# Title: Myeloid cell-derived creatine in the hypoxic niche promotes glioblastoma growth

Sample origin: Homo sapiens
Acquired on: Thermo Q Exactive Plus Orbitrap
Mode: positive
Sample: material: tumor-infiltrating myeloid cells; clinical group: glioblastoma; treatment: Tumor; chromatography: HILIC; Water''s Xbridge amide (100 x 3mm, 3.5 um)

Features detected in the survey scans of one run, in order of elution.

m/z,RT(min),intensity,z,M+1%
276.850,9.83,2.2e5,-,-
356.855,9.83,2.1e5,-,-
338.850,9.83,1.9e5,-,-
376.806,9.83,1.6e5,-,-
278.829,9.83,1.3e5,-,-
404.206,9.83,1.3e5,-,-
196.952,9.83,1.2e5,-,-
245.115,9.83,1.1e5,-,-
136.950,9.83,9.9e4,-,-
454.832,9.83,9.8e4,-,-
321.131,9.83,9.5e4,-,-
283.189,9.83,9.1e4,-,-
358.853,9.83,9.1e4,-,-
572.881,9.83,8.4e4,-,-
80.009,9.83,7.0e4,-,-
414.762,9.83,6.3e4,-,-
207.159,9.87,2.2e5,-,-
118.061,9.87,2.0e5,-,-
310.113,9.87,1.7e5,-,-
170.860,9.87,1.5e5,-,-
250.808,9.87,1.5e5,-,-
314.787,9.87,1.4e5,-,-
365.157,9.87,1.1e5,-,-
314.844,9.87,1.0e5,-,-
378.785,9.87,8.5e4,-,-
402.097,9.87,7.0e4,-,-
166.052,9.90,2.8e5,-,-
258.878,9.90,2.1e5,-,-
76.076,9.90,1.3e5,-,-
233.078,9.90,1.0e5,-,-
188.128,9.90,6.2e4,-,-
269.107,9.90,5.6e4,-,-
287.244,9.93,2.4e5,-,-
158.165,9.93,2.1e5,-,-
360.955,9.93,1.8e5,-,-
344.984,9.96,4.0e5,-,-
180.987,9.96,3.5e5,-,-
96.922,9.96,3.5e5,-,-
151.096,9.96,1.2e5,-,-
268.104,10.00,4.6e5,-,-
